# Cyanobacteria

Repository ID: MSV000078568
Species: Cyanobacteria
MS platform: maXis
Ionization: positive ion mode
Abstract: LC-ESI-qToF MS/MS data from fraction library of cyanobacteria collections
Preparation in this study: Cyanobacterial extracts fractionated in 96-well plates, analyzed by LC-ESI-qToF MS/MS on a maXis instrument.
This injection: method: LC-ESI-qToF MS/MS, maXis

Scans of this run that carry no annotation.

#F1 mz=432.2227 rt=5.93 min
m/z,Relative
110.104,5
144.116,7
150.058,5
245.150,5
251.069,4
317.205,6
321.257,5
328.176,5
351.019,5
355.189,5
373.233,5
374.739,5
376.246,9
388.809,5
398.253,5
429.263,5
430.160,5
432.227,100

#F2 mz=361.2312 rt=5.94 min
m/z,Relative
163.076,97
172.955,79
182.031,64
233.108,64
252.180,73
267.264,68
278.224,64
286.180,71
305.325,68
318.207,70
323.172,67
333.189,65
334.716,83
336.251,80
340.964,95
355.223,100
359.154,77
359.220,65

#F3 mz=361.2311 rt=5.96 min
m/z,Relative
140.071,5
142.087,5
201.026,6
223.214,5
233.178,4
247.199,5
251.132,6
310.680,5
315.681,4
317.199,5
318.229,6
327.228,4
335.223,4
336.250,8
343.240,5
351.762,5
359.220,18
361.236,100

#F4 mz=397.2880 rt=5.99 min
m/z,Relative
181.108,9
199.010,8
254.198,9
266.136,10
269.168,9
296.199,9
297.189,8
299.169,16
315.192,9
317.209,100
333.175,14
334.170,8
336.277,12
339.193,8
369.194,17
383.209,13
383.341,10
394.326,12

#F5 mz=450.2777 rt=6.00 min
m/z,Relative
92.066,5
154.130,5
164.064,5
166.087,6
222.115,5
250.102,6
253.087,8
290.133,5
306.131,100
307.132,7
308.134,8
323.001,7
376.244,15
390.879,5
392.287,5
418.298,6
448.259,6
450.282,39

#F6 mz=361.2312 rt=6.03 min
m/z,Relative
159.087,9
203.151,8
219.071,11
235.170,9
258.122,10
260.247,8
261.095,9
275.097,8
281.165,9
311.870,8
331.273,9
333.176,10
336.256,11
342.705,11
343.262,8
357.195,9
359.219,100
361.234,86

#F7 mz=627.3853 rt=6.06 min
m/z,Relative
189.140,11
244.163,13
277.184,13
291.275,13
317.272,39
333.249,51
334.242,14
335.288,15
339.264,26
342.274,11
351.260,100
352.267,16
369.275,80
370.275,30
376.329,20
404.328,11
481.386,13
552.905,13

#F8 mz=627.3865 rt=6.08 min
m/z,Relative
154.155,5
206.200,5
235.262,5
275.268,5
333.319,49
334.327,8
335.327,5
335.363,7
336.358,5
339.335,7
351.335,100
352.340,19
357.364,5
369.353,64
370.364,8
375.363,5
392.381,5
480.490,5

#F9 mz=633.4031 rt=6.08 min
m/z,Relative
295.356,7
317.343,7
333.312,4
335.364,5
339.338,100
340.339,31
341.341,5
343.383,4
351.330,6
357.355,6
369.360,11
376.412,5
404.409,10
613.667,16
615.670,6
631.689,10

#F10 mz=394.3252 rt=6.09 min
m/z,Relative
317.346,100
318.350,22
392.483,6

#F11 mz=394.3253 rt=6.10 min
m/z,Relative
317.277,100
318.282,14
351.256,4
392.303,5

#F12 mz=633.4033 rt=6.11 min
m/z,Relative
250.197,5
287.189,5
317.273,15
333.241,9
339.263,100
340.269,9
341.275,7
351.258,11
352.258,6
357.275,6
369.271,12
404.327,10
405.328,6
487.392,6
613.535,12
613.586,7
614.531,7
631.557,14

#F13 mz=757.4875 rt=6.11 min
m/z,Relative
166.132,7
179.171,7
208.146,6
249.153,6
250.164,10
276.181,39
277.184,12
376.327,93
377.330,26
378.332,9
394.413,14
404.327,100
405.329,23
406.343,15
408.352,6
461.386,8
618.432,6
755.635,7

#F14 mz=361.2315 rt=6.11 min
m/z,Relative
158.996,26
187.060,28
199.149,24
226.271,24
230.089,22
244.076,22
263.219,27
273.176,22
293.150,27
303.266,25
330.914,26
336.327,38
339.286,34
341.174,22
341.307,34
358.387,27
359.298,100
359.443,26

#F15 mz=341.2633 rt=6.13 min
m/z,Relative
109.102,9
130.089,8
149.099,8
154.019,15
179.068,8
182.940,10
183.142,7
187.109,8
192.119,9
213.207,7
238.041,8
264.127,8
278.226,9
301.152,8
336.259,8
339.154,12
339.191,58
341.265,100

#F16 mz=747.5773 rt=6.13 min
m/z,Relative
376.248,11
394.330,100
395.331,22

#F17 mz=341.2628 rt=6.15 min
m/z,Relative
105.069,6
124.993,7
136.088,6
147.115,6
149.145,5
169.124,5
187.052,7
239.181,7
242.155,6
267.072,6
275.201,9
276.207,6
291.221,8
303.224,8
333.174,6
336.247,5
339.190,47
341.264,100

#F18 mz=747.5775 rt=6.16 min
m/z,Relative
193.066,7
208.099,10
315.186,7
367.175,6
376.244,13
377.251,6
394.262,6
394.328,100
395.330,25
395.936,7
396.237,8
396.337,13
404.244,7
419.186,10
450.796,6
451.197,6
475.166,7
679.154,6

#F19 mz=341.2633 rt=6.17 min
m/z,Relative
131.087,2
164.083,3
165.135,3
191.025,2
193.166,2
202.043,2
205.115,2
207.133,2
208.142,2
235.160,2
250.098,3
302.296,3
303.238,2
324.253,2
325.212,3
339.192,18
339.246,3
341.266,100

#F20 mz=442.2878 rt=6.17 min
m/z,Relative
123.036,9
157.005,9
166.101,9
187.106,8
193.160,9
207.081,8
247.273,7
276.125,7
337.145,7
351.194,9
369.199,8
376.244,9
388.667,9
395.105,7
404.239,15
422.326,7
424.283,7
442.291,100

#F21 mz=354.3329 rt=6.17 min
m/z,Relative
111.092,5
113.075,4
128.071,27
129.076,5
130.089,4
141.128,4
153.055,4
182.975,4
185.043,5
207.174,7
209.935,5
220.933,9
225.267,4
231.179,5
278.940,5
322.149,5
336.254,100
337.257,41

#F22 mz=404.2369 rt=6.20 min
m/z,Relative
144.101,7
186.093,3
220.094,3
276.121,55
277.127,8
404.242,100

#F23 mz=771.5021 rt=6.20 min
m/z,Relative
166.084,5
276.122,45
277.124,9
390.262,78
391.265,20
404.242,100
405.244,23
406.242,7
771.513,6

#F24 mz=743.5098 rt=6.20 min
m/z,Relative
152.068,5
166.085,5
208.095,5
222.111,10
376.246,86
377.250,18
390.262,100
391.265,31
392.264,7
743.519,4

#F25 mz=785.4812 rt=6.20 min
m/z,Relative
144.099,10
276.121,39
277.125,19
278.083,10
333.174,12
341.108,10
390.261,42
391.267,14
404.241,100
405.246,18
406.255,31
415.256,12
419.179,13
419.251,11
420.212,20
421.231,20
421.287,14
422.268,10

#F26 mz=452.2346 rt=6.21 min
m/z,Relative
128.985,10
136.008,7
166.059,7
184.066,11
210.046,21
228.056,22
246.064,9
256.087,11
281.075,7
284.080,16
302.093,18
306.139,12
317.682,7
368.042,8
372.248,10
393.256,7
414.761,7
452.232,100

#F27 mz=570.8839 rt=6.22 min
m/z,Relative
142.086,4
144.102,6
266.161,5
275.164,13
294.172,12
294.675,5
303.177,9
350.267,8
369.243,20
369.742,10
378.247,32
378.748,17
379.250,8
387.252,20
387.754,8
406.227,7
424.237,5
570.891,100

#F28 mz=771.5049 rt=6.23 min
m/z,Relative
276.121,17
390.261,46
391.264,12
404.241,45
405.245,11
406.236,100
407.239,28
408.233,10

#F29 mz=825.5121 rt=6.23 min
m/z,Relative
390.262,100
391.265,25
458.250,30
459.252,8
757.535,5

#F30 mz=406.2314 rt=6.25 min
m/z,Relative
155.127,8
179.174,8
210.047,7
238.080,8
245.133,7
248.150,8
265.152,8
275.158,7
286.155,7
303.181,12
332.203,8
378.205,8
387.250,69
387.683,8
387.753,21
388.245,8
391.174,8
406.233,100

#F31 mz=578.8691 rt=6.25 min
m/z,Relative
142.085,29
144.101,15
179.176,8
231.048,8
254.067,8
256.060,35
298.099,9
300.088,32
301.092,8
350.267,100
351.271,19
352.274,8
368.275,12
369.284,8
397.140,8
453.162,15
454.174,10
514.309,8

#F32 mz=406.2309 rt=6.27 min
m/z,Relative
95.086,7
142.091,8
154.124,13
208.026,9
287.179,10
288.181,9
295.115,9
303.676,8
366.255,8
382.334,8
387.250,33
387.753,8
388.261,14
390.900,11
395.427,8
396.209,8
396.267,9
406.231,100

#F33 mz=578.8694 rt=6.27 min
m/z,Relative
126.092,8
142.085,28
182.030,9
228.027,12
232.047,8
256.059,44
272.053,14
274.142,10
284.044,8
300.087,27
301.089,19
318.105,9
350.266,100
351.267,30
368.275,17
453.165,22
454.167,12
455.162,11

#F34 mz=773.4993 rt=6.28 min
m/z,Relative
406.234,100
407.236,23
408.233,10

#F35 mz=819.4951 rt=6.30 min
m/z,Relative
210.045,5
222.110,5
256.083,5
284.081,11
302.094,9
306.130,11
390.261,100
391.156,8
391.262,7
409.164,10
437.195,5
450.285,14
451.283,6
452.232,14
453.231,5
458.246,29
757.535,8
819.503,16

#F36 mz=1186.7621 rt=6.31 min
m/z,Relative
284.080,6
390.262,16
391.156,18
391.265,5
392.159,5
409.165,85
410.167,14
437.196,7
452.234,96
453.236,19
458.251,5
470.243,17
471.247,5
819.504,100
820.507,47
821.508,17
822.511,4
823.498,5

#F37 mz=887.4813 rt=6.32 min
m/z,Relative
222.108,10
260.023,21
278.031,45
296.046,11
306.061,9
324.072,37
352.104,14
390.262,100
391.264,21
406.182,13
407.191,13
505.179,14
520.222,47
521.223,11
522.306,22
523.193,22
673.331,12
757.533,11

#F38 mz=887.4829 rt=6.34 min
m/z,Relative
222.110,14
260.022,31
278.033,21
296.043,10
306.061,11
324.073,67
352.103,16
390.261,100
391.260,14
406.185,14
459.142,11
475.216,11
505.176,21
520.219,70
521.221,27
522.304,13
523.194,14
673.334,17

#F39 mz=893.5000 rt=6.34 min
m/z,Relative
222.111,7
390.261,100
391.267,19
392.270,7
526.235,8
757.536,14
758.532,9

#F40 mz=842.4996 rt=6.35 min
m/z,Relative
262.106,14
318.087,8
339.188,8
350.264,18
376.252,10
390.038,8
390.262,100
391.267,42
406.236,34
407.245,8
408.231,9
474.219,13
475.242,19
476.237,9
476.297,10
477.248,9
757.541,10
758.538,11

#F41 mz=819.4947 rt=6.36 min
m/z,Relative
228.055,5
256.084,8
284.080,22
285.082,7
302.089,15
390.260,100
391.155,8
409.163,36
410.164,5
437.195,11
450.280,12
452.231,53
453.232,17
455.211,5
458.249,29
470.239,6
612.860,5
819.499,66

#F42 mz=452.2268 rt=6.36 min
m/z,Relative
136.006,19
146.992,13
154.017,11
166.059,25
166.086,13
172.027,11
184.064,15
193.038,15
194.049,11
210.043,25
228.053,30
246.065,23
261.084,11
284.080,32
302.090,27
360.186,11
396.211,17
452.229,100

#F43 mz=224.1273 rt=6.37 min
m/z,Relative
95.087,25
99.863,24
114.059,25
123.116,24
152.000,27
156.032,24
171.075,24
172.027,26
179.195,26
188.106,26
190.058,27
195.113,32
199.117,25
200.120,25
213.123,100
218.184,25
222.088,24
222.125,44

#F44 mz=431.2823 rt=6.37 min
m/z,Relative
122.112,7
142.082,6
147.113,7
151.079,9
166.089,11
176.026,8
191.143,8
205.101,8
222.118,6
335.170,7
350.269,7
388.247,12
389.237,8
390.261,100
391.262,48
410.280,9
412.235,7
431.288,9

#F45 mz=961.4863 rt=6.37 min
m/z,Relative
158.963,34
226.952,49
273.103,9
328.021,9
331.997,8
350.270,9
355.042,9
390.261,100
391.262,31
392.263,12
458.252,31
527.250,9
589.219,9
594.222,33
594.333,26
595.226,12
598.318,9
757.523,18

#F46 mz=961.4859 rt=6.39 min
m/z,Relative
158.963,25
192.936,9
226.951,78
227.951,8
390.260,100
391.264,34
392.262,8
458.245,27
588.192,8
589.211,9
593.323,12
593.366,12
594.222,74
594.358,11
595.233,20
596.243,10
599.161,8
757.530,12

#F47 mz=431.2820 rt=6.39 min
m/z,Relative
162.055,10
222.106,12
228.099,9
236.153,9
244.097,11
246.057,9
253.053,9
253.091,11
255.176,9
271.166,10
350.268,19
387.758,20
388.259,16
390.260,100
391.271,46
396.300,9
407.763,9
415.251,15

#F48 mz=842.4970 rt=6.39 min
m/z,Relative
166.087,11
198.049,12
298.171,13
338.136,11
378.241,12
387.257,10
390.261,100
391.270,30
392.268,11
397.178,11
398.224,13
406.233,42
445.200,10
472.742,25
475.237,56
475.321,11
657.503,11
758.544,12

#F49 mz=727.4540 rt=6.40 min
m/z,Relative
136.039,9
166.087,8
222.122,9
258.109,8
354.671,11
356.944,9
361.159,9
362.181,10
362.234,8
363.245,9
364.244,8
365.202,10
378.241,8
390.260,100
391.264,8
392.257,8
398.753,8
727.459,59

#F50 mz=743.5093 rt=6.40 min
m/z,Relative
93.085,16
166.081,15
303.161,18
350.267,25
361.254,26
361.759,23
370.259,27
370.756,18
374.293,35
375.249,21
376.248,54
381.763,17
390.261,100
391.263,24
562.898,57
563.399,42
563.902,49
564.401,17

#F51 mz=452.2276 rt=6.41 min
m/z,Relative
146.990,6
157.919,4
163.043,4
166.089,4
184.062,5
188.050,5
210.046,17
228.054,18
246.067,12
284.082,20
285.087,5
300.700,4
302.092,19
387.245,7
391.268,5
412.238,5
450.283,6
452.233,100

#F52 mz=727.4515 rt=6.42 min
m/z,Relative
144.102,12
166.085,13
198.043,8
222.114,15
223.116,8
359.220,9
361.237,13
363.188,8
363.250,10
364.282,8
378.753,8
390.121,9
390.263,100
391.261,31
392.266,19
452.231,8
570.890,10
727.461,56

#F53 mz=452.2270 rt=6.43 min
m/z,Relative
136.007,7
144.104,5
154.016,6
166.047,5
166.083,4
184.064,6
210.043,14
228.053,5
246.066,5
250.101,7
266.071,4
270.078,4
284.081,11
302.092,16
354.158,4
387.765,5
390.259,10
452.232,100

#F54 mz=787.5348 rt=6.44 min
m/z,Relative
166.083,6
256.063,5
374.265,18
375.270,6
390.261,31
391.266,8
420.272,100
421.276,27
422.275,4

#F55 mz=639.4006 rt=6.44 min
m/z,Relative
147.115,7
166.079,7
213.117,7
228.104,8
274.065,7
324.056,7
339.133,7
350.274,8
375.217,7
390.262,10
391.255,11
395.176,7
430.732,7
444.723,7
489.283,9
553.315,8
633.034,7
639.407,100

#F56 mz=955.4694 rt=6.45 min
m/z,Relative
192.941,18
198.050,9
220.973,19
222.112,8
326.070,8
328.007,21
374.057,8
390.261,100
392.058,10
458.250,13
542.199,14
588.205,29
589.207,16
590.292,9
592.206,9
592.370,9
594.218,9
625.420,8

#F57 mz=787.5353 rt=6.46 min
m/z,Relative
374.268,11
390.261,16
391.263,5
420.273,100
421.276,24
422.278,6

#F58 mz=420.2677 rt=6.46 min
m/z,Relative
142.106,7
145.107,6
154.019,5
166.086,6
222.103,5
230.045,5
236.202,5
266.100,6
274.154,5
317.686,6
351.190,5
369.197,6
374.264,15
378.238,5
379.245,5
397.732,6
416.274,5
420.271,100

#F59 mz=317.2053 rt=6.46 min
m/z,Relative
128.065,3
140.988,3
151.096,5
164.119,3
172.040,3
176.021,3
196.185,3
233.126,3
242.099,3
261.220,3
269.197,3
272.078,3
273.133,3
275.256,3
308.169,4
308.679,3
315.204,4
317.209,100

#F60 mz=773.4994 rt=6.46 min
m/z,Relative
276.114,4
390.260,11
391.261,5
404.243,7
405.258,5
406.235,100
407.240,32
408.236,11
586.391,7

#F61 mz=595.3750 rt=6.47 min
m/z,Relative
173.154,5
245.116,5
271.153,5
289.221,5
338.162,5
377.224,5
387.244,5
390.263,8
391.267,9
407.754,5
411.203,5
415.783,5
460.218,5
470.233,7
509.268,5
523.310,5
539.252,5
595.382,100

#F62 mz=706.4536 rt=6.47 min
m/z,Relative
166.085,5
339.193,17
340.190,6
341.212,5
341.266,100
342.269,24
343.268,4
390.264,26
391.266,17

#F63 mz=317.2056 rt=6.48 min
m/z,Relative
113.130,1
129.071,1
133.087,1
149.136,1
151.098,2
172.032,2
179.188,1
219.125,1
239.890,1
242.099,1
251.135,1
255.144,2
277.781,1
283.234,1
296.178,1
308.160,1
315.258,1
317.208,100

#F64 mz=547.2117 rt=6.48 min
m/z,Relative
205.120,21
206.122,12
210.044,13
239.040,12
242.022,12
246.070,12
256.102,12
302.088,14
350.262,20
359.186,15
361.697,13
387.251,40
387.750,15
390.268,16
407.749,14
465.248,13
527.365,13
547.218,100

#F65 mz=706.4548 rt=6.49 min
m/z,Relative
339.191,15
340.187,5
341.205,7
341.266,100
342.267,8
343.274,4
390.263,20
391.260,7
686.443,4
706.464,8

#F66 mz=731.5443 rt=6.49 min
m/z,Relative
142.086,16
144.103,6
350.270,100
351.273,18
364.285,4
368.280,17
390.262,25
391.265,8

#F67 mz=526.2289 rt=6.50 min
m/z,Relative
112.976,10
132.059,23
133.084,10
144.056,11
147.079,12
149.060,13
157.102,11
166.082,12
205.122,76
206.124,16
222.116,11
228.059,12
246.067,13
273.219,12
332.193,11
387.251,17
390.260,100
391.268,19

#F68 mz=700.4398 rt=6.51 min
m/z,Relative
247.205,10
266.162,12
330.197,10
331.157,10
333.174,15
339.195,18
351.188,30
371.195,10
376.158,10
390.260,100
391.270,24
406.239,21
407.266,10
408.200,10
408.280,11
408.308,11
534.311,12
700.439,20

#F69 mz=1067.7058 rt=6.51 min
m/z,Relative
333.176,8
339.192,39
350.265,8
351.185,25
390.265,27
532.293,64
533.296,13
534.305,25
535.307,12
700.446,100
701.450,30
702.458,48
703.459,18
704.466,9
705.449,9
706.461,25
740.281,7
865.487,8

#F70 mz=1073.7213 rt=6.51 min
m/z,Relative
339.191,100
340.193,49
341.208,35
342.206,19
343.217,9
390.261,81
391.265,15
392.265,13
534.310,13
536.333,9
700.444,11
701.438,15
702.455,21
703.463,24
706.461,66
707.463,43
708.475,30
710.495,11

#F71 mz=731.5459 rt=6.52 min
m/z,Relative
142.087,11
144.102,7
207.175,5
350.268,100
351.272,18
361.238,4
364.280,7
368.280,15
390.262,29
391.264,9

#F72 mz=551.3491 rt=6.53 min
m/z,Relative
111.040,8
155.068,5
192.060,5
210.050,5
215.088,5
216.120,5
275.163,5
343.043,5
350.265,7
380.250,4
390.258,7
407.766,5
434.222,5
439.734,5
445.194,5
548.214,7
549.220,7
551.354,100

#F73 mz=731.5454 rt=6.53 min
m/z,Relative
142.086,13
144.102,5
166.084,6
226.952,4
350.270,100
351.271,16
364.284,11
365.282,4
368.280,16
390.263,58
391.264,14

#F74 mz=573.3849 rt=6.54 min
m/z,Relative
207.174,6
266.155,6
275.166,9
289.160,7
294.172,13
303.178,12
369.241,17
369.743,14
378.247,23
378.749,16
379.249,7
387.252,24
387.754,13
390.260,7
424.235,9
521.295,7
570.889,82
571.390,100
